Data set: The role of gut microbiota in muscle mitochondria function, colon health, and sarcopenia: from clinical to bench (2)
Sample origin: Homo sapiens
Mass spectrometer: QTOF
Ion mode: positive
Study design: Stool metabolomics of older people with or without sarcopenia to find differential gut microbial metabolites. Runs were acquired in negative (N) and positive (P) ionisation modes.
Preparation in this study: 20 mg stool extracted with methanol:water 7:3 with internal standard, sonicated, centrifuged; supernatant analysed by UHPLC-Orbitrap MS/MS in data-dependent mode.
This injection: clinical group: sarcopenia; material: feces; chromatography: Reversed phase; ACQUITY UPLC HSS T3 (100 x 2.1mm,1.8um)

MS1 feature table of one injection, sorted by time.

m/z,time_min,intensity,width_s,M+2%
224.1,1.92,4.4e2,3,-
136.1,1.92,4.4e2,4,-
101.0,1.93,1.0e3,2,-
151.1,1.93,5.8e2,4,-
266.1,1.93,5.6e2,4,-
125.0,1.93,4.4e2,5,-
237.1,1.93,1.2e3,2,-
290.2,1.93,9.5e2,2,-
169.1,1.93,5.2e2,9,-
84.1,1.93,5.0e2,8,-
57.0,1.93,4.2e2,31,-
74.9,1.93,4.0e2,22,-
211.1,1.94,3.1e2,2,-
180.1,1.95,7.2e2,3,-
82.1,1.95,5.5e2,3,-
134.0,1.95,3.8e2,6,-
242.1,1.95,3.8e2,3,-
104.1,1.95,2.7e2,4,-
137.0,1.95,2.5e2,8,-
273.0,1.96,8.1e2,3,-
69.5,1.96,5.7e2,28,-
308.2,1.96,4.1e2,3,-
201.0,1.96,3.5e2,3,-
158.0,1.96,3.1e2,6,-
347.2,1.96,3.1e2,8,-
188.0,1.97,6.9e2,3,-
103.1,1.97,2.8e2,3,-
113.0,1.98,8.5e2,5,-
94.0,1.98,5.3e2,14,-
271.2,1.98,3.9e2,3,-
332.1,1.98,1.0e3,4,-
194.1,1.98,9.0e2,2,-
247.1,1.98,8.8e2,4,-
146.1,1.98,4.8e2,8,-
81.1,1.99,4.9e2,3,-
125.0,1.99,4.7e2,6,-
216.0,1.99,3.2e2,21,-
274.1,2.00,9.2e2,4,-
281.1,2.00,5.2e2,4,-
390.7,2.00,4.7e2,11,-
253.2,2.01,9.2e2,4,-
153.1,2.01,5.0e2,11,-
91.0,2.01,3.2e2,4,-
391.2,2.01,3.2e2,5,-
169.1,2.02,7.2e2,5,-
136.1,2.02,4.0e2,16,-
246.1,2.02,3.6e2,2,-
285.1,2.02,3.3e2,2,-
239.1,2.02,2.8e2,2,-
160.1,2.03,9.2e2,7,-
87.0,2.03,2.9e2,3,-
171.0,2.03,7.1e2,3,-
84.1,2.03,5.4e2,6,-
347.2,2.03,5.0e2,2,-
213.1,2.04,6.5e2,4,-
332.2,2.04,5.9e2,5,-
393.2,2.04,4.6e2,4,-
223.1,2.04,3.8e2,9,-
258.1,2.05,1.3e3,3,-
175.0,2.05,8.6e2,68,-
165.1,2.05,7.5e2,11,-
359.3,2.05,5.8e2,5,-
245.1,2.05,5.2e2,6,-
202.1,2.06,1.3e3,3,-
90.1,2.06,7.4e2,3,-
227.1,2.06,6.8e2,6,-
184.1,2.06,5.2e2,3,-
81.0,2.06,3.7e2,19,-
320.2,2.06,3.5e2,3,-
248.1,2.06,3.5e2,2,-
250.1,2.07,1.2e3,4,-
195.1,2.07,4.4e2,9,-
252.2,2.08,1.1e3,3,-
81.0,2.08,5.1e2,20,-
224.1,2.08,4.2e2,4,-
153.1,2.08,6.0e2,3,-
191.0,2.08,5.6e2,21,-
84.1,2.08,4.8e2,7,-
348.2,2.08,3.7e2,2,-
213.1,2.08,3.7e2,7,-
269.2,2.09,8.0e2,4,-
125.0,2.09,4.1e2,5,-
323.2,2.09,3.8e2,3,-
158.0,2.09,3.1e2,6,-
345.2,2.11,5.6e2,3,-
166.1,2.11,5.6e2,13,-
204.1,2.11,5.3e2,2,-
108.0,2.11,4.0e2,25,-
317.2,2.12,4.7e2,25,-
187.1,2.12,4.1e2,4,-
302.2,2.12,3.7e2,2,-
139.1,2.13,5.9e2,64,-
169.1,2.13,4.7e2,8,-
146.1,2.13,3.9e2,3,-
179.1,2.13,3.1e2,4,-
97.0,2.13,3.0e2,9,-
241.0,2.13,3.0e2,6,-
143.0,2.13,1.3e3,48,-
285.2,2.13,1.3e3,3,-
247.1,2.13,7.9e2,4,-
160.1,2.13,6.0e2,2,-
266.2,2.13,4.3e2,4,-
161.0,2.13,3.7e2,6,-
119.0,2.13,3.1e2,8,-
128.0,2.13,2.6e2,10,-
363.2,2.14,6.3e2,4,-
259.2,2.14,4.1e2,3,-
137.0,2.14,3.9e2,10,-
125.0,2.14,3.7e2,5,-
334.2,2.15,7.1e2,3,-
153.1,2.15,6.8e2,7,-
375.2,2.15,5.6e2,3,-
191.0,2.16,3.9e2,9,-
91.0,2.16,3.2e2,11,-
71.0,2.17,8.2e2,8,-
127.1,2.17,6.0e2,11,-
165.1,2.17,5.5e2,2,-
113.1,2.17,3.9e2,23,-
215.1,2.17,3.9e2,12,-
387.3,2.17,3.8e2,3,-
294.1,2.17,3.7e2,3,-
339.0,2.17,3.4e2,14,-
241.1,2.17,2.9e2,13,-
144.1,2.18,5.1e2,2,-
280.1,2.18,4.5e2,5,-
225.1,2.18,3.1e2,7,-
167.1,2.18,2.5e2,4,-
173.2,2.18,4.2e2,2,-
304.2,2.19,1.0e3,4,-
331.2,2.19,6.9e2,6,-
359.2,2.19,3.8e2,5,-
84.1,2.19,3.8e2,3,-
160.1,2.20,7.9e2,5,-
71.0,2.21,7.5e2,43,-
209.1,2.21,7.3e2,4,-
112.1,2.21,6.2e2,2,-
137.0,2.21,5.0e2,14,-
223.1,2.21,4.6e2,2,-
194.0,2.22,1.0e3,4,-
266.2,2.22,1.0e3,3,-
95.1,2.22,7.4e2,3,-
111.0,2.22,6.2e2,5,-
142.1,2.22,4.5e2,3,-
129.0,2.22,4.4e2,24,-
318.2,2.22,3.5e2,4,-
219.0,2.22,2.4e2,4,-
194.0,2.23,8.7e2,7,-
274.2,2.23,4.4e2,4,-
194.1,2.23,4.1e2,2,-
191.0,2.23,3.7e2,9,-
212.1,2.23,3.1e2,2,-
74.9,2.23,2.7e2,2,-
143.0,2.24,1.2e3,10,-
237.1,2.24,1.1e3,4,-
295.2,2.24,5.9e2,5,-
239.2,2.24,4.3e2,3,-
268.1,2.24,4.1e2,3,-
97.0,2.24,3.5e2,10,-
114.1,2.24,3.5e2,6,-
119.0,2.24,2.9e2,6,-
302.1,2.25,1.1e3,3,-
267.1,2.25,8.0e2,4,-
153.1,2.25,7.1e2,3,-
288.2,2.25,5.5e2,3,-
225.1,2.25,4.3e2,6,-
346.2,2.25,3.7e2,3,-
245.1,2.25,3.5e2,5,-
137.1,2.25,3.1e2,8,-
116.1,2.26,9.7e2,13,-
299.1,2.26,7.6e2,2,-
143.1,2.26,6.3e2,2,-
157.1,2.26,3.9e2,9,-
190.0,2.27,6.7e2,2,-
276.1,2.27,4.5e2,2,-
98.1,2.27,4.2e2,2,-
128.0,2.27,3.2e2,8,-
101.0,2.27,3.1e2,8,-
127.1,2.28,6.7e2,11,-
246.0,2.28,4.5e2,2,-
91.0,2.28,3.6e2,28,-
259.2,2.28,1.2e3,3,-
336.2,2.28,7.3e2,2,-
160.1,2.28,5.9e2,3,-
81.1,2.28,5.5e2,10,-
263.1,2.28,5.0e2,4,-
81.0,2.28,4.7e2,22,-
200.0,2.28,2.6e2,3,-
182.1,2.29,6.2e2,4,-
90.1,2.29,5.0e2,3,-
332.2,2.29,3.9e2,8,-
235.1,2.29,3.2e2,2,-
142.1,2.30,6.6e2,4,-
333.2,2.30,4.2e2,4,-
270.2,2.30,3.9e2,3,-
122.1,2.31,4.9e2,4,-
170.1,2.31,4.6e2,2,-
171.0,2.31,4.0e2,4,-
105.1,2.32,1.0e3,5,-
192.1,2.32,6.1e2,3,-
183.1,2.32,4.3e2,27,-
74.9,2.32,2.8e2,2,-
213.1,2.33,4.7e2,19,-
193.1,2.33,4.2e2,13,-
214.1,2.33,3.5e2,2,-
331.2,2.33,2.9e2,3,-
179.1,2.33,2.6e2,3,-
191.0,2.33,5.6e2,7,-
132.1,2.33,4.9e2,12,-
97.0,2.33,4.4e2,9,-
174.1,2.34,1.3e3,3,-
203.1,2.34,8.5e2,3,-
181.1,2.34,5.8e2,28,-
165.1,2.34,5.8e2,2,-
225.1,2.34,3.5e2,10,-
368.2,2.35,9.0e2,3,-
218.1,2.35,7.7e2,3,-
163.1,2.35,6.8e2,4,-
160.1,2.35,4.9e2,3,-
378.1,2.35,3.5e2,2,-
191.1,2.36,1.3e3,3,-
209.1,2.36,9.0e2,3,-
164.1,2.36,7.0e2,3,-
197.1,2.36,6.6e2,50,-
150.1,2.36,5.9e2,2,-
295.1,2.36,4.5e2,6,-
241.1,2.36,4.3e2,11,-
135.1,2.36,3.7e2,2,-
159.1,2.37,1.0e3,2,-
295.2,2.37,7.2e2,3,-
116.1,2.37,6.6e2,3,-
148.1,2.37,3.7e2,2,-
264.1,2.37,3.5e2,3,-
151.1,2.37,3.5e2,3,-
132.1,2.38,8.6e2,3,-
287.2,2.38,4.9e2,2,-
256.2,2.38,1.3e3,2,-
277.1,2.38,1.1e3,3,-
144.1,2.38,9.1e2,3,-
118.1,2.38,8.7e2,6,-
294.2,2.38,6.4e2,4,-
81.0,2.38,6.1e2,11,-
303.1,2.38,5.3e2,4,-
227.1,2.38,5.1e2,5,-
165.1,2.38,4.0e2,3,-
243.0,2.38,3.9e2,3,-
297.1,2.38,3.8e2,4,-
359.2,2.38,3.5e2,3,-
130.1,2.39,1.1e3,5,-
232.2,2.39,6.1e2,3,-
125.0,2.39,5.0e2,65,-
245.1,2.40,5.4e2,3,-
253.2,2.40,4.2e2,3,-
138.1,2.40,3.9e2,2,-
195.1,2.41,6.1e2,4,-
57.0,2.41,2.9e2,4,-
167.1,2.42,2.9e2,5,-
420.3,2.42,5.4e2,3,-
166.1,2.42,5.2e2,4,-
318.1,2.42,4.8e2,2,-
74.9,2.42,3.6e2,5,-
119.1,2.43,8.5e2,3,-
91.1,2.43,5.9e2,6,-
298.1,2.43,5.1e2,8,-
69.5,2.43,2.2e2,3,-
167.1,2.44,2.4e2,3,-
279.2,2.45,7.9e2,3,-
234.1,2.45,6.0e2,3,-
347.1,2.45,5.9e2,2,-
289.2,2.45,4.9e2,2,-
239.1,2.46,5.2e2,14,-
84.1,2.46,3.2e2,5,-
300.1,2.47,1.3e3,3,-
153.1,2.47,1.1e3,13,-
95.0,2.47,8.5e2,70,-
129.0,2.47,3.2e2,11,-
95.1,2.47,5.6e2,10,-
112.1,2.47,4.0e2,7,-
227.2,2.47,2.9e2,4,-
237.1,2.48,3.4e2,6,-
241.1,2.49,8.6e2,3,-
165.1,2.49,4.3e2,10,-
169.1,2.50,7.5e2,12,-
81.1,2.50,6.4e2,9,-
192.1,2.50,5.5e2,3,-
311.2,2.50,4.3e2,12,-
225.1,2.50,4.1e2,7,-
215.1,2.50,3.8e2,8,-
466.2,2.51,4.5e2,2,-
153.1,2.52,1.2e3,8,-
260.1,2.52,9.1e2,2,-
213.1,2.52,8.2e2,8,-
255.1,2.52,4.5e2,18,-
83.0,2.52,4.1e2,16,-
309.2,2.52,3.5e2,5,-
191.0,2.52,3.2e2,5,-
179.1,2.52,2.8e2,4,-
127.1,2.52,6.6e2,17,-
174.1,2.52,5.0e2,2,-
155.1,2.52,4.6e2,32,-
196.1,2.52,4.1e2,8,-
91.0,2.52,3.9e2,18,-
185.1,2.52,3.0e2,5,-
81.0,2.53,6.6e2,9,-
303.2,2.53,6.5e2,3,-
84.1,2.53,4.0e2,9,-
241.1,2.54,5.5e2,3,-
181.1,2.55,5.6e2,41,-
160.1,2.55,4.6e2,16,-
190.0,2.56,7.0e2,3,-
264.2,2.56,5.5e2,3,-
77.0,2.56,3.5e2,7,-
120.1,2.57,8.6e2,5,-
199.1,2.57,6.7e2,43,-
97.1,2.57,5.7e2,11,-
225.1,2.57,4.9e2,3,-
217.1,2.57,2.6e2,6,-
234.1,2.57,1.2e3,2,-
195.1,2.57,9.5e2,11,-
213.1,2.57,9.0e2,9,-
228.1,2.57,7.9e2,3,-
81.1,2.57,7.4e2,11,-
116.0,2.57,3.7e2,12,-
57.0,2.57,3.6e2,8,-
69.5,2.57,3.3e2,7,-
85.1,2.57,3.1e2,5,-
322.2,2.57,3.1e2,3,-
256.1,2.58,5.5e2,2,-
299.1,2.58,5.4e2,3,-
312.2,2.58,4.1e2,3,-
167.1,2.58,3.7e2,9,-
326.0,2.59,1.2e3,3,-
386.2,2.59,7.4e2,3,-
125.1,2.59,3.6e2,13,-
316.2,2.60,6.0e2,4,-
183.1,2.60,5.3e2,2,-
107.1,2.60,4.7e2,7,-
285.1,2.60,3.7e2,3,-
107.1,2.60,2.8e2,13,-
314.2,2.61,9.0e2,2,-
158.1,2.61,8.8e2,4,-
297.1,2.61,4.6e2,4,-
69.1,2.61,3.0e2,2,-
267.2,2.62,9.1e2,4,-
237.1,2.62,3.9e2,10,-
85.1,2.62,3.6e2,6,-
330.2,2.62,8.9e2,4,-
97.1,2.62,5.9e2,9,-
155.1,2.62,4.8e2,36,-
359.2,2.63,4.9e2,5,-
74.9,2.63,4.0e2,10,-
210.1,2.64,9.0e2,2,-
167.1,2.64,5.4e2,16,-
191.0,2.64,4.0e2,9,-
382.2,2.65,3.8e2,4,-
172.1,2.65,2.6e2,3,-
89.1,2.67,3.7e2,2,-
273.1,2.67,3.2e2,2,-
336.2,2.67,2.7e2,3,-
183.1,2.67,8.6e2,11,-
153.1,2.68,1.3e3,5,-
322.2,2.68,9.3e2,3,-
195.1,2.68,8.7e2,6,-
255.1,2.68,6.5e2,28,-
191.0,2.68,4.3e2,12,-
111.0,2.68,4.3e2,57,-
227.1,2.68,4.0e2,8,-
101.0,2.68,3.2e2,13,-
151.1,2.69,1.2e3,39,-
81.0,2.69,7.3e2,19,-
137.1,2.69,6.6e2,5,-
225.1,2.69,5.1e2,9,-
85.0,2.69,3.3e2,14,-
207.1,2.70,1.0e3,3,-
269.1,2.70,8.9e2,4,-
482.3,2.70,6.6e2,3,-
141.1,2.70,6.4e2,25,-
179.1,2.70,3.4e2,9,-
153.1,2.71,1.2e3,6,-
253.1,2.71,9.8e2,47,-
237.1,2.71,5.1e2,8,-
229.1,2.71,3.9e2,8,-
329.1,2.71,3.8e2,3,-
394.2,2.71,3.5e2,2,-
74.9,2.71,2.8e2,4,-
169.1,2.72,1.2e3,27,-
196.1,2.72,5.9e2,4,-
215.1,2.72,1.1e3,5,-
197.1,2.72,1.0e3,11,-
167.1,2.72,6.5e2,8,-
359.2,2.73,6.7e2,4,-
199.1,2.73,5.0e2,2,-
107.1,2.73,3.2e2,3,-
257.1,2.74,9.6e2,3,-
146.1,2.74,7.9e2,3,-
288.2,2.74,6.5e2,5,-
181.1,2.74,5.8e2,2,-
187.1,2.74,5.6e2,2,-
340.2,2.74,5.0e2,3,-
382.2,2.74,4.6e2,6,-
200.0,2.74,3.2e2,4,-
